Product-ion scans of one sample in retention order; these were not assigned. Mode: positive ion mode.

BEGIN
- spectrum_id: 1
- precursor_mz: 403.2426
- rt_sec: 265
#mz, Relative intensity (%)
331.212, 100
332.216, 15
246.115, 3
228.051, 3
333.216, 2
END

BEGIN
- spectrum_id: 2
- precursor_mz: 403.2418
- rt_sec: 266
#mz, Relative intensity (%)
331.212, 100
332.216, 16
333.216, 2
END

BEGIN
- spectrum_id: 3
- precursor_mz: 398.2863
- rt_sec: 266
#mz, Relative intensity (%)
131.075, 100
103.081, 13
331.212, 8
117.095, 6
361.287, 6
132.080, 5
81.076, 4
135.123, 4
175.081, 4
189.118, 4
END

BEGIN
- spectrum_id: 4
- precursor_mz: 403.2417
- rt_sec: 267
#mz, Relative intensity (%)
331.212, 100
332.216, 16
END

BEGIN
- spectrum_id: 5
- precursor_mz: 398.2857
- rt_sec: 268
#mz, Relative intensity (%)
131.075, 100
103.080, 28
331.213, 11
132.079, 7
135.085, 7
85.034, 7
117.096, 5
189.117, 4
219.143, 4
201.132, 4
END

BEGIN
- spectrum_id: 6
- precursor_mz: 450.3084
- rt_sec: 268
#mz, Relative intensity (%)
110.076, 100
404.295, 93
156.080, 79
447.272, 29
405.294, 26
137.065, 20
159.120, 14
448.282, 14
157.083, 12
120.085, 11
END

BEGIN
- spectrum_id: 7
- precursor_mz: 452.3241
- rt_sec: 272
#mz, Relative intensity (%)
110.076, 100
156.082, 99
406.310, 76
450.298, 28
253.199, 22
407.312, 19
271.209, 18
397.314, 17
159.121, 15
199.150, 12
END

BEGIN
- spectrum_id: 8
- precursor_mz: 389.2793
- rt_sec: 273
#mz, Relative intensity (%)
353.251, 100
335.238, 52
371.261, 41
159.122, 37
147.121, 31
119.091, 31
145.105, 28
354.253, 27
157.106, 27
213.168, 27
END

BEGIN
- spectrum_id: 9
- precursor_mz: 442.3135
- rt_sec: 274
#mz, Relative intensity (%)
131.075, 100
103.081, 25
375.238, 24
177.058, 13
137.066, 11
228.051, 10
124.081, 10
132.078, 9
111.061, 8
130.091, 8
END

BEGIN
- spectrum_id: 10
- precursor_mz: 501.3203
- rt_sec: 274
#mz, Relative intensity (%)
245.169, 100
273.163, 56
217.174, 52
98.101, 20
246.172, 19
116.075, 16
134.101, 14
132.085, 11
218.177, 10
274.167, 10
END

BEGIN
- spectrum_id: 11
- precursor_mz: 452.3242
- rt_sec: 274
#mz, Relative intensity (%)
110.076, 100
156.081, 92
406.310, 57
159.121, 18
407.311, 17
397.310, 13
271.209, 12
415.326, 12
253.199, 12
408.324, 11
END

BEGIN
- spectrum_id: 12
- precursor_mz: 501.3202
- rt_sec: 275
#mz, Relative intensity (%)
245.168, 100
217.174, 58
273.163, 55
98.102, 29
116.075, 26
246.173, 17
134.101, 17
132.086, 15
274.166, 11
86.102, 10
END

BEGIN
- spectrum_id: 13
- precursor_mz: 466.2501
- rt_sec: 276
#mz, Relative intensity (%)
225.164, 100
181.138, 45
86.102, 23
253.160, 19
169.138, 18
273.166, 18
279.173, 16
160.085, 13
345.149, 12
124.117, 12
END

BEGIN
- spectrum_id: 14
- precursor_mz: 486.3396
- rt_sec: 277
#mz, Relative intensity (%)
359.164, 100
131.075, 82
331.167, 31
360.166, 27
419.267, 22
103.080, 16
369.247, 12
271.148, 10
145.106, 9
159.120, 8
END

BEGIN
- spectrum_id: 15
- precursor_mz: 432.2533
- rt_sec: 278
#mz, Relative intensity (%)
229.059, 100
228.052, 91
240.107, 29
414.233, 27
368.230, 21
304.126, 20
146.032, 16
258.120, 15
159.121, 14
291.198, 13
END

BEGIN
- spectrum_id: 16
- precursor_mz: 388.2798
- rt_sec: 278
#mz, Relative intensity (%)
353.251, 100
85.033, 100
211.153, 67
371.260, 61
252.189, 57
245.178, 54
270.199, 52
145.105, 41
95.091, 38
157.106, 37
END

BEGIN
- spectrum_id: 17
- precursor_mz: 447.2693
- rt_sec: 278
#mz, Relative intensity (%)
375.238, 100
389.253, 61
291.199, 56
165.095, 51
134.031, 46
107.090, 32
253.197, 28
136.066, 28
156.082, 27
177.061, 26
END

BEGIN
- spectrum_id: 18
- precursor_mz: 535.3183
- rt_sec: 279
#mz, Relative intensity (%)
410.294, 100
249.189, 40
126.026, 40
411.297, 25
409.309, 17
144.107, 15
85.034, 15
121.106, 13
147.122, 12
462.269, 12
END

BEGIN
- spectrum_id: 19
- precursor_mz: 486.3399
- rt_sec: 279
#mz, Relative intensity (%)
359.163, 100
371.261, 34
131.075, 32
331.167, 32
360.166, 24
353.251, 15
419.268, 13
152.074, 8
332.171, 8
180.108, 7
END

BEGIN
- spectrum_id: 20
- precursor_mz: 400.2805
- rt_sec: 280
#mz, Relative intensity (%)
221.158, 100
85.034, 89
203.147, 71
185.136, 52
175.153, 49
137.101, 37
144.107, 34
119.090, 33
228.051, 22
123.085, 20
END

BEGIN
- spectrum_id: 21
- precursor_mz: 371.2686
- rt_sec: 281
#mz, Relative intensity (%)
353.251, 100
159.121, 61
145.106, 43
259.173, 42
335.241, 30
252.190, 28
147.122, 26
211.152, 25
157.106, 23
185.136, 22
END

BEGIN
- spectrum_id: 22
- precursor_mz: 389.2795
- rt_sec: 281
#mz, Relative intensity (%)
371.261, 100
353.251, 70
159.121, 25
145.106, 24
259.172, 22
335.238, 18
372.265, 17
354.253, 17
245.157, 17
252.191, 16
END

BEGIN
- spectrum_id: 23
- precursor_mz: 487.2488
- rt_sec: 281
#mz, Relative intensity (%)
371.261, 100
353.250, 35
372.265, 27
335.240, 10
354.255, 9
359.163, 6
259.173, 5
245.157, 4
373.268, 3
159.121, 3
END

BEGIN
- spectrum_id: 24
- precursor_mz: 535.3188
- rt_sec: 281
#mz, Relative intensity (%)
535.311, 100
463.291, 40
464.296, 9
410.295, 8
249.187, 3
465.297, 2
120.087, 2
147.120, 2
180.106, 2
126.026, 2
END

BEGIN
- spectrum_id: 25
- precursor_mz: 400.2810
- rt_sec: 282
#mz, Relative intensity (%)
85.034, 100
221.158, 81
203.147, 54
185.137, 41
175.153, 39
119.090, 36
137.101, 32
144.107, 28
123.085, 17
161.138, 14
END

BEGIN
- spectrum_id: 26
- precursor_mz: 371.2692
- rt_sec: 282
#mz, Relative intensity (%)
353.251, 100
159.122, 53
145.107, 38
199.151, 31
259.174, 30
335.239, 27
157.105, 27
147.121, 27
355.266, 26
211.152, 25
END

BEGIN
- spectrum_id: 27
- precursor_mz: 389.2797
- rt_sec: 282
#mz, Relative intensity (%)
371.261, 100
353.251, 95
159.121, 42
259.174, 32
145.105, 26
372.262, 26
335.240, 24
173.137, 21
211.152, 21
252.191, 21
END

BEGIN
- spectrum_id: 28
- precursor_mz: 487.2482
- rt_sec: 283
#mz, Relative intensity (%)
371.261, 100
353.250, 35
372.264, 27
354.254, 9
335.240, 9
259.174, 5
194.086, 5
359.161, 4
159.121, 4
245.157, 4
END

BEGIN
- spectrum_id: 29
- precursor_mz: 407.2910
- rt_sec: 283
#mz, Relative intensity (%)
353.251, 100
213.168, 79
371.262, 70
325.255, 61
199.152, 51
145.105, 42
227.148, 35
335.242, 34
354.253, 31
159.121, 28
END

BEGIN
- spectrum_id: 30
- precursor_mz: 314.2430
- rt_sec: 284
#mz, Relative intensity (%)
85.034, 100
255.164, 21
157.055, 14
144.107, 14
153.131, 13
171.144, 8
105.075, 7
95.091, 6
163.082, 6
133.107, 6
END

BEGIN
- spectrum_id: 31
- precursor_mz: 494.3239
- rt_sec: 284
#mz, Relative intensity (%)
312.198, 100
330.210, 54
313.188, 40
287.168, 36
258.189, 35
245.158, 30
376.214, 23
134.065, 21
186.153, 19
304.194, 18
END

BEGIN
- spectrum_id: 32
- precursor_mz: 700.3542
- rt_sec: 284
#mz, Relative intensity (%)
410.177, 100
287.110, 53
180.106, 52
303.173, 21
411.182, 18
285.164, 16
575.254, 10
273.092, 9
577.270, 9
285.093, 9
END

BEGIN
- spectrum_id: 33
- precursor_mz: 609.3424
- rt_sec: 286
#mz, Relative intensity (%)
180.106, 100
303.173, 38
484.247, 11
181.109, 10
182.085, 9
304.177, 8
124.080, 5
287.143, 5
482.231, 4
485.249, 4
END

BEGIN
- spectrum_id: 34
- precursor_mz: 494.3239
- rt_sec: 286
#mz, Relative intensity (%)
312.200, 100
204.070, 75
330.209, 70
313.187, 56
180.107, 43
287.168, 36
367.130, 33
258.189, 32
412.289, 31
136.081, 28
END

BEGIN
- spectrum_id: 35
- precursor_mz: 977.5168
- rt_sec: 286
#mz, Relative intensity (%)
373.277, 100
355.266, 46
374.281, 27
356.270, 12
781.562, 8
782.567, 4
391.288, 4
375.284, 4
END

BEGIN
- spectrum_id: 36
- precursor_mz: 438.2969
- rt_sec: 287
#mz, Relative intensity (%)
123.049, 100
277.184, 100
85.034, 55
249.189, 30
379.214, 22
144.107, 20
278.187, 18
163.080, 14
131.075, 12
149.065, 8
END

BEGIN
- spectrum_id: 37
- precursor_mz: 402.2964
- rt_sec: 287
#mz, Relative intensity (%)
155.147, 100
163.153, 94
137.137, 70
95.091, 49
121.107, 44
144.108, 43
181.164, 34
107.090, 32
199.173, 30
85.034, 26
END

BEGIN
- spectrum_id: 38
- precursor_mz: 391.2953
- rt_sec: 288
#mz, Relative intensity (%)
355.266, 100
147.121, 40
159.121, 35
145.106, 27
161.137, 27
356.269, 24
337.257, 22
199.152, 21
133.105, 21
107.090, 20
END

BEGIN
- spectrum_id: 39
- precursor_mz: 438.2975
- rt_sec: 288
#mz, Relative intensity (%)
123.049, 100
277.184, 84
85.034, 57
131.075, 40
249.188, 24
379.214, 17
144.106, 17
278.186, 15
163.080, 14
103.081, 8
END

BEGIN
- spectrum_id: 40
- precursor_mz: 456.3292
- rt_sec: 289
#mz, Relative intensity (%)
131.075, 100
389.254, 31
103.080, 15
454.331, 10
132.077, 6
117.096, 5
189.116, 4
175.138, 4
110.075, 3
156.081, 3
END

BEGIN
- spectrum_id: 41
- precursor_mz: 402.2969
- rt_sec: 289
#mz, Relative intensity (%)
155.148, 100
137.137, 90
163.152, 82
181.163, 67
95.091, 58
199.173, 56
121.106, 49
144.106, 46
259.148, 30
81.075, 30
END

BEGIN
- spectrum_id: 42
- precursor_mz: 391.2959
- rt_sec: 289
#mz, Relative intensity (%)
355.266, 100
147.122, 40
161.137, 34
159.121, 33
353.254, 29
197.138, 26
371.259, 26
133.105, 22
135.121, 22
337.257, 22
END

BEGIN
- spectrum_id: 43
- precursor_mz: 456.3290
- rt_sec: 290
#mz, Relative intensity (%)
131.075, 100
389.254, 33
103.080, 23
132.078, 7
117.096, 5
189.116, 5
454.329, 3
175.139, 3
110.076, 2
85.070, 2
END

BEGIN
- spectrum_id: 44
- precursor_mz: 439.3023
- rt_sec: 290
#mz, Relative intensity (%)
131.075, 100
103.080, 22
277.182, 19
123.049, 16
85.033, 12
137.065, 10
129.059, 7
132.079, 7
201.117, 6
117.096, 5
END

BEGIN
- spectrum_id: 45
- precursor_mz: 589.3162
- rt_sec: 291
#mz, Relative intensity (%)
464.221, 100
466.235, 91
465.227, 89
421.239, 21
467.239, 20
299.143, 19
348.210, 17
406.215, 16
392.199, 10
346.194, 8
END

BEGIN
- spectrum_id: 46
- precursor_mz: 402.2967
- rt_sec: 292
#mz, Relative intensity (%)
85.034, 100
259.194, 47
297.210, 34
177.168, 24
195.179, 23
144.106, 20
325.203, 12
241.183, 11
121.106, 9
260.198, 8
END

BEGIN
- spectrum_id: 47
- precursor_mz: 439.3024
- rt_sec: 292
#mz, Relative intensity (%)
131.075, 100
103.080, 31
137.064, 24
277.184, 23
123.049, 22
85.034, 10
177.059, 9
249.190, 9
308.074, 8
351.087, 8
END

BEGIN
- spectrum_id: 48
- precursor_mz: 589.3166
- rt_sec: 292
#mz, Relative intensity (%)
466.236, 100
464.221, 53
465.227, 49
299.143, 23
467.239, 22
421.239, 12
348.210, 11
406.215, 10
392.201, 7
346.194, 5
END

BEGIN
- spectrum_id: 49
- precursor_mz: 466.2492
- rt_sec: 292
#mz, Relative intensity (%)
225.164, 100
181.138, 52
463.279, 30
86.102, 25
169.138, 22
391.260, 20
279.175, 20
124.117, 17
112.081, 15
226.167, 15
END

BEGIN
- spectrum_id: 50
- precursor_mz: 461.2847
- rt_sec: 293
#mz, Relative intensity (%)
389.254, 100
390.257, 23
391.261, 3
337.121, 3
338.128, 2
339.135, 2
END

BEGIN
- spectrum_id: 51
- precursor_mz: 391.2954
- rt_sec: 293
#mz, Relative intensity (%)
355.266, 100
147.121, 63
161.137, 52
133.106, 44
159.121, 34
373.277, 33
119.090, 33
247.173, 33
107.090, 33
207.142, 31
END

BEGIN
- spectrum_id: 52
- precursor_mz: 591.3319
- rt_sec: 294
#mz, Relative intensity (%)
466.236, 100
343.169, 67
464.221, 67
465.227, 64
344.174, 32
467.241, 30
299.143, 23
589.304, 23
406.215, 12
421.237, 11
END

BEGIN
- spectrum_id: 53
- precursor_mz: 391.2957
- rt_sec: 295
#mz, Relative intensity (%)
355.265, 100
147.122, 89
133.106, 68
161.136, 62
159.122, 59
207.142, 47
119.090, 42
247.173, 41
107.090, 37
105.074, 36
END

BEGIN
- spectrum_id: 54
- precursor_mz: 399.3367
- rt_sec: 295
#mz, Relative intensity (%)
381.318, 100
145.106, 31
159.121, 29
213.166, 25
255.217, 23
199.153, 22
119.089, 21
85.034, 21
147.121, 20
107.089, 20
END

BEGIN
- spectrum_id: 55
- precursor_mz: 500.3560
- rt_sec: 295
#mz, Relative intensity (%)
131.075, 100
385.276, 49
497.360, 47
433.280, 33
498.365, 32
109.107, 27
103.081, 26
363.309, 22
367.269, 19
381.318, 18
END

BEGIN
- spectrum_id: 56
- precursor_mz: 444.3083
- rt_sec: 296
#mz, Relative intensity (%)
180.106, 100
303.176, 24
138.097, 23
85.034, 22
308.074, 20
251.179, 19
95.089, 18
137.067, 18
159.121, 14
227.095, 14
END

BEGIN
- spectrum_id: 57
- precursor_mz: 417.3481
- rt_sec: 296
#mz, Relative intensity (%)
381.318, 100
399.327, 37
145.105, 35
199.151, 34
382.323, 30
213.167, 29
147.121, 28
227.185, 27
255.214, 27
107.090, 23
END

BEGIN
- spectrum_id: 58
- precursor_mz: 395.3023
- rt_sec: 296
#mz, Relative intensity (%)
377.284, 100
359.272, 94
330.247, 93
245.194, 60
163.080, 56
147.085, 54
175.080, 53
273.189, 52
151.080, 50
360.260, 46
END

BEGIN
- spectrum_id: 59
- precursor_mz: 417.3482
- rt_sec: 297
#mz, Relative intensity (%)
381.318, 100
230.124, 40
399.328, 38
145.106, 37
159.122, 36
213.168, 30
382.321, 24
199.152, 23
147.122, 23
171.120, 23
END

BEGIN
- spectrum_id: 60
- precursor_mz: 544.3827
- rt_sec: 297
#mz, Relative intensity (%)
429.303, 100
131.075, 52
430.307, 22
355.266, 12
233.154, 11
411.291, 10
477.307, 9
103.080, 9
120.085, 8
383.298, 7
END

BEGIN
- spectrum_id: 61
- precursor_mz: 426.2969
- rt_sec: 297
#mz, Relative intensity (%)
85.034, 100
247.173, 74
144.107, 41
145.107, 36
229.163, 33
149.100, 26
133.105, 26
109.106, 23
201.168, 23
211.153, 22
END

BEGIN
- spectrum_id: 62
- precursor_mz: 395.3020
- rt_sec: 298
#mz, Relative intensity (%)
330.247, 100
377.283, 92
359.273, 86
273.189, 69
245.194, 69
147.085, 60
360.259, 59
163.080, 55
151.080, 47
175.081, 46
END

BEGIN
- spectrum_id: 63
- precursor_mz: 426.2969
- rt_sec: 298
#mz, Relative intensity (%)
85.034, 100
247.173, 89
144.106, 47
211.152, 35
145.106, 33
229.163, 32
149.101, 29
131.090, 26
133.107, 25
95.091, 24
END

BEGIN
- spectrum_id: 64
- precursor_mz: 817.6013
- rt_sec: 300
#mz, Relative intensity (%)
355.267, 100
373.277, 65
356.270, 27
374.280, 18
337.256, 10
159.121, 5
391.287, 4
357.273, 3
338.260, 3
313.220, 3
END

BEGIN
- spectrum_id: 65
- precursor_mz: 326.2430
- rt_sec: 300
#mz, Relative intensity (%)
86.102, 100
133.106, 91
132.106, 64
135.121, 53
149.137, 48
107.091, 44
159.121, 36
93.075, 36
177.131, 35
131.090, 26
END

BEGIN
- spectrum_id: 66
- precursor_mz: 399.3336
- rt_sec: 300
#mz, Relative intensity (%)
363.305, 100
334.277, 48
95.092, 44
70.072, 41
381.315, 40
364.293, 38
316.267, 35
109.106, 32
107.090, 25
121.107, 25
END

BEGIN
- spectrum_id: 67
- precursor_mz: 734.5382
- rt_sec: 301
#mz, Relative intensity (%)
326.236, 100
132.107, 51
308.226, 47
379.298, 43
361.288, 33
327.240, 21
177.132, 13
86.101, 10
280.231, 10
309.228, 9
END

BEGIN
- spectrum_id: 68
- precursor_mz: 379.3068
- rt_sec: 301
#mz, Relative intensity (%)
361.289, 100
344.262, 98
147.085, 43
273.189, 40
245.194, 38
163.080, 37
175.080, 35
151.080, 29
175.116, 23
161.101, 21
END

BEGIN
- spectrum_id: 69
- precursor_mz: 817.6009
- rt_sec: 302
#mz, Relative intensity (%)
355.267, 100
373.277, 66
356.270, 27
374.281, 18
337.256, 12
159.122, 5
391.288, 4
357.273, 3
338.260, 3
161.137, 3
END

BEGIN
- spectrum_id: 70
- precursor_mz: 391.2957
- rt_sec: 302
#mz, Relative intensity (%)
355.267, 100
159.122, 53
337.256, 39
147.121, 35
161.137, 32
135.122, 24
133.106, 23
356.270, 22
145.106, 21
173.137, 21
END

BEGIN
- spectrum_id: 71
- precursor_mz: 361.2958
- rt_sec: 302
#mz, Relative intensity (%)
344.263, 100
147.084, 62
161.102, 49
175.079, 46
245.194, 45
175.116, 40
163.081, 40
273.189, 35
93.075, 34
143.090, 33
END

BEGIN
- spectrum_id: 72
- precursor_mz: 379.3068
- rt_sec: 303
#mz, Relative intensity (%)
344.262, 100
361.288, 96
147.085, 46
163.080, 45
273.189, 40
245.194, 39
175.080, 37
151.080, 31
175.116, 27
161.101, 23
END

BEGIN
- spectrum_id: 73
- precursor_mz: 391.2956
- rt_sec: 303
#mz, Relative intensity (%)
355.266, 100
159.121, 56
337.257, 37
161.137, 35
147.121, 30
173.136, 24
135.122, 24
356.270, 23
145.106, 23
133.106, 23
END

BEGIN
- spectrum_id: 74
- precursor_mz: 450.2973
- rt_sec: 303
#mz, Relative intensity (%)
85.034, 100
145.105, 49
144.106, 48
447.243, 40
119.090, 39
133.106, 35
131.091, 34
161.100, 30
157.055, 27
105.075, 26
END

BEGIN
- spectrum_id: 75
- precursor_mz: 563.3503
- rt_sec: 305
#mz, Relative intensity (%)
438.325, 100
126.027, 43
277.219, 30
439.328, 29
437.341, 21
144.107, 18
85.034, 13
121.106, 12
135.121, 10
379.250, 9
END

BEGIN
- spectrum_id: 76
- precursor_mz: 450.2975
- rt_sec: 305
#mz, Relative intensity (%)
447.245, 100
85.034, 96
355.266, 94
159.123, 56
119.091, 55
145.106, 47
144.106, 46
131.091, 40
448.247, 40
133.106, 40
END

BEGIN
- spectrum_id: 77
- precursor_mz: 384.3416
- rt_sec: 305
#mz, Relative intensity (%)
348.293, 100
365.320, 41
349.297, 31
366.322, 13
72.087, 12
95.091, 7
133.106, 6
107.090, 6
147.121, 5
81.075, 5
END

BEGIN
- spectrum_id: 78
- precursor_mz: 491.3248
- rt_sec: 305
#mz, Relative intensity (%)
473.303, 100
255.174, 80
130.091, 42
327.200, 35
474.307, 29
183.190, 27
405.242, 26
404.234, 26
128.076, 22
84.086, 20
END

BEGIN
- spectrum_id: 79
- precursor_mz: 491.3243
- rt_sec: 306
#mz, Relative intensity (%)
255.174, 100
473.304, 91
130.091, 46
327.200, 38
404.233, 32
84.086, 31
405.240, 31
474.308, 30
128.075, 29
183.190, 28
END

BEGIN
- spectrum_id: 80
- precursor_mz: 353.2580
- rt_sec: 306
#mz, Relative intensity (%)
262.094, 100
145.105, 45
91.060, 44
157.106, 37
143.090, 34
159.122, 34
245.157, 33
235.152, 33
225.168, 32
185.135, 30
END

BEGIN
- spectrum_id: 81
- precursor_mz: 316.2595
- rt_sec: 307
#mz, Relative intensity (%)
85.034, 100
144.104, 13
155.148, 8
95.092, 7
86.038, 7
159.122, 6
257.179, 6
147.119, 5
105.075, 5
133.108, 5
END

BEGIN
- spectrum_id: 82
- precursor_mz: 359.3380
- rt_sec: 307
#mz, Relative intensity (%)
324.293, 100
341.319, 40
325.296, 16
306.284, 13
85.034, 11
72.087, 9
95.090, 8
342.313, 8
109.106, 8
147.122, 5
END

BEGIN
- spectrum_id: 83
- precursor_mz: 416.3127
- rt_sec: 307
#mz, Relative intensity (%)
85.034, 100
273.210, 45
216.110, 41
311.225, 38
144.105, 27
209.194, 21
191.183, 20
170.106, 16
95.091, 16
135.121, 15
END

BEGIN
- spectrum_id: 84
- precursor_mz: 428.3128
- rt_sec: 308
#mz, Relative intensity (%)
85.034, 100
249.189, 86
121.106, 37
144.107, 30
137.101, 26
133.106, 24
147.121, 22
213.168, 22
231.178, 22
135.121, 21
END

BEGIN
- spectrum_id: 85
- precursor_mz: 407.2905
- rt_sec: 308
#mz, Relative intensity (%)
353.250, 100
213.168, 62
371.262, 57
325.257, 33
307.247, 31
335.239, 29
147.122, 29
199.151, 28
354.255, 27
197.137, 24
END

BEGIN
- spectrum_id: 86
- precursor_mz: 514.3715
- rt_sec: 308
#mz, Relative intensity (%)
131.075, 100
447.295, 18
103.081, 13
132.078, 9
117.095, 6
175.137, 6
189.117, 6
464.286, 3
310.182, 2
247.156, 2
END

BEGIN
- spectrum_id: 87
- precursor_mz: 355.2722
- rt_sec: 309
#mz, Relative intensity (%)
353.148, 100
159.121, 38
262.094, 31
145.106, 27
91.059, 23
121.105, 21
161.138, 20
147.121, 20
133.106, 18
143.089, 18
END

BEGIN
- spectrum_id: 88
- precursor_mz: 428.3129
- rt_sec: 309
#mz, Relative intensity (%)
85.034, 100
249.189, 87
121.106, 39
147.122, 38
213.168, 30
144.107, 30
135.121, 25
133.106, 23
231.178, 23
107.090, 18
END

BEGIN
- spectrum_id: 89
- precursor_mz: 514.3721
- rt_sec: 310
#mz, Relative intensity (%)
131.075, 100
447.296, 19
103.080, 17
132.079, 9
259.184, 8
189.117, 8
117.096, 7
175.137, 4
287.180, 4
112.116, 2
END

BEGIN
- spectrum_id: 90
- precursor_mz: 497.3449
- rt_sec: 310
#mz, Relative intensity (%)
131.075, 100
149.101, 41
189.132, 19
103.081, 18
117.096, 6
150.103, 6
132.078, 5
175.117, 4
135.122, 4
203.147, 3
END

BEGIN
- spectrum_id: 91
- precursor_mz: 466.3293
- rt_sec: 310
#mz, Relative intensity (%)
447.244, 100
123.049, 45
305.214, 44
355.268, 34
85.034, 27
429.234, 24
446.282, 23
448.250, 21
159.121, 11
306.221, 11
END

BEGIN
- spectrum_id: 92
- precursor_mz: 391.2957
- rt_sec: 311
#mz, Relative intensity (%)
355.267, 100
159.122, 59
337.257, 30
147.121, 29
133.106, 25
161.137, 23
145.106, 20
356.269, 20
199.152, 19
135.121, 18
END

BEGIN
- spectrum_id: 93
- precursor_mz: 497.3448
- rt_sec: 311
#mz, Relative intensity (%)
131.075, 100
103.081, 24
149.101, 19
132.079, 8
189.130, 7
117.097, 6
226.187, 3
121.107, 2
59.058, 2
175.138, 2
END

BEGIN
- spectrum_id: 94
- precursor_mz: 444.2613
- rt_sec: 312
#mz, Relative intensity (%)
138.096, 100
251.179, 51
122.065, 22
207.153, 19
140.112, 16
124.080, 10
139.099, 9
279.176, 9
252.183, 9
235.149, 7
END

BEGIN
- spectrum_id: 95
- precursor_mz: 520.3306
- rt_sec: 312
#mz, Relative intensity (%)
447.296, 100
448.299, 21
449.301, 4
END

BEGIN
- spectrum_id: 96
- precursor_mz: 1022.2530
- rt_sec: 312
#mz, Relative intensity (%)
373.276, 100
355.266, 71
391.288, 64
374.279, 21
392.292, 17
356.271, 14
337.254, 9
817.585, 5
498.289, 4
159.122, 4
END

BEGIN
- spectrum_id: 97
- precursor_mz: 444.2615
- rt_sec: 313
#mz, Relative intensity (%)
138.096, 100
251.179, 44
122.065, 20
207.153, 16
140.112, 15
139.099, 9
124.081, 9
279.175, 8
252.183, 7
235.148, 6
END

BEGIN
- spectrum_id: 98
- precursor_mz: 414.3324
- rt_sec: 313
#mz, Relative intensity (%)
85.034, 100
144.106, 28
221.157, 16
109.106, 12
95.091, 11
147.121, 10
119.091, 9
121.106, 8
161.137, 8
135.122, 7
END

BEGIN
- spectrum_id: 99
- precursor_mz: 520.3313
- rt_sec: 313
#mz, Relative intensity (%)
447.295, 100
448.299, 22
449.302, 4
END

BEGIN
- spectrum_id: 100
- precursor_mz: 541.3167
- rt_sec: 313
#mz, Relative intensity (%)
251.179, 100
279.174, 46
138.096, 46
120.085, 22
131.074, 19
116.076, 18
252.183, 18
263.141, 18
426.240, 17
207.154, 13
END

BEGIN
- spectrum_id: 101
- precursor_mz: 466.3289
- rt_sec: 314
#mz, Relative intensity (%)
305.215, 100
123.049, 89
85.034, 48
277.220, 25
407.246, 23
306.218, 22
144.107, 14
124.052, 8
163.080, 7
408.248, 5
END

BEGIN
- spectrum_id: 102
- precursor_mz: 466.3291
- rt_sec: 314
#mz, Relative intensity (%)
123.049, 100
305.214, 94
85.034, 57
277.220, 25
306.218, 21
407.245, 20
144.106, 14
124.052, 9
163.079, 8
149.064, 5
END

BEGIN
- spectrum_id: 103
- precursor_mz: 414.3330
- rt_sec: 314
#mz, Relative intensity (%)
85.034, 100
144.105, 18
133.106, 13
147.122, 13
221.157, 12
109.105, 12
95.091, 11
121.105, 11
135.120, 9
161.135, 9
END

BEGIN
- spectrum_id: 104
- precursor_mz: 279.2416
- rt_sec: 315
#mz, Relative intensity (%)
201.050, 100
219.061, 76
202.054, 15
173.056, 10
220.063, 9
81.075, 3
95.090, 3
183.040, 2
END

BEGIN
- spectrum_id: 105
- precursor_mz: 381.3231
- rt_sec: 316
#mz, Relative intensity (%)
363.303, 100
346.277, 95
151.080, 57
163.080, 54
275.205, 41
292.230, 31
135.085, 20
347.280, 20
247.210, 18
364.307, 17
END

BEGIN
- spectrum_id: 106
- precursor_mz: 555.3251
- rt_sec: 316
#mz, Relative intensity (%)
130.054, 100
189.168, 100
279.095, 84
85.034, 73
144.106, 65
333.210, 50
119.089, 49
133.105, 38
122.032, 34
130.091, 32
END

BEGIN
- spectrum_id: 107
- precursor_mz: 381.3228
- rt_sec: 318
#mz, Relative intensity (%)
346.277, 100
363.304, 90
151.080, 59
163.080, 56
275.205, 41
292.231, 26
347.280, 23
135.085, 19
175.117, 16
247.211, 15
END

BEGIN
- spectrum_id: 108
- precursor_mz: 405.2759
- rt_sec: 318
#mz, Relative intensity (%)
353.251, 100
371.263, 88
159.121, 68
145.106, 67
147.121, 63
341.250, 58
185.137, 56
133.106, 51
387.257, 48
107.091, 41
END

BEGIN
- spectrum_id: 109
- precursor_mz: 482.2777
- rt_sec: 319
#mz, Relative intensity (%)
176.112, 100
289.194, 76
335.194, 42
158.101, 37
353.203, 36
188.148, 32
169.137, 22
290.198, 21
86.102, 20
245.168, 17
END

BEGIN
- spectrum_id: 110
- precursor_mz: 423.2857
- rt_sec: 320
#mz, Relative intensity (%)
130.070, 100
168.106, 34
341.250, 34
405.266, 29
180.106, 27
159.121, 17
131.072, 15
323.240, 15
145.106, 14
147.121, 12
END

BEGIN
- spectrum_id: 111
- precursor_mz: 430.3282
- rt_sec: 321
#mz, Relative intensity (%)
85.034, 100
287.226, 54
325.241, 32
144.107, 22
223.210, 18
205.199, 15
353.235, 12
135.122, 10
288.230, 9
269.215, 9
END

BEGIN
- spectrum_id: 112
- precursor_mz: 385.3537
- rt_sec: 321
#mz, Relative intensity (%)
350.309, 100
367.335, 53
351.312, 21
368.337, 10
72.087, 8
135.121, 7
95.090, 7
353.250, 6
332.297, 6
121.105, 6
END

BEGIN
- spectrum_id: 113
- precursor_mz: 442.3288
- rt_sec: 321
#mz, Relative intensity (%)
85.034, 100
263.204, 74
121.106, 37
135.122, 34
147.121, 28
144.107, 26
149.101, 25
335.193, 25
347.226, 25
133.105, 24
END

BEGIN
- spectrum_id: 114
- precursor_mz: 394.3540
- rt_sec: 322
#mz, Relative intensity (%)
100.081, 100
278.253, 42
356.269, 34
355.266, 26
147.121, 22
229.146, 18
159.122, 16
215.132, 16
377.320, 15
111.050, 14
END

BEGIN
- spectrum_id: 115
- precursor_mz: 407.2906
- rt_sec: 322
#mz, Relative intensity (%)
353.251, 100
335.240, 34
159.121, 34
147.122, 28
371.260, 23
157.107, 22
107.091, 22
354.255, 21
177.130, 20
135.121, 19
END

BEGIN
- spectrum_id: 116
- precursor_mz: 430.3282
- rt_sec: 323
#mz, Relative intensity (%)
85.034, 100
287.225, 50
325.242, 27
356.270, 26
355.268, 23
144.107, 21
223.210, 19
121.106, 14
374.279, 14
159.122, 13
END

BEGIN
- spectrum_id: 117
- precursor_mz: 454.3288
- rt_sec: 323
#mz, Relative intensity (%)
85.034, 100
275.205, 56
144.107, 38
159.122, 26
135.122, 24
133.106, 23
177.133, 23
131.091, 19
145.106, 19
149.100, 18
END

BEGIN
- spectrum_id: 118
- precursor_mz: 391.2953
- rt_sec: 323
#mz, Relative intensity (%)
355.267, 100
147.121, 46
161.137, 44
213.167, 28
133.106, 25
207.142, 24
159.122, 23
145.106, 23
107.091, 19
356.270, 18
END

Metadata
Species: Mus musculus
Acquired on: impact
Study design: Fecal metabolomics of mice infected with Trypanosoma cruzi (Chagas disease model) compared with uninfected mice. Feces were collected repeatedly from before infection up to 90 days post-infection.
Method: LC-MS C18 positive ESI, maXis Impact
Latitude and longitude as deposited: 32.84 N, 117.26 W
Health: Chagas disease (infected)
Treatment: Trypanosoma cruzi infection (CL+Luc)
Material: feces
Extract: 50% methanol
Time: day 35 post-infection
Infection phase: post
Tags: Chagas, fecal, Trypanosoma cruzi
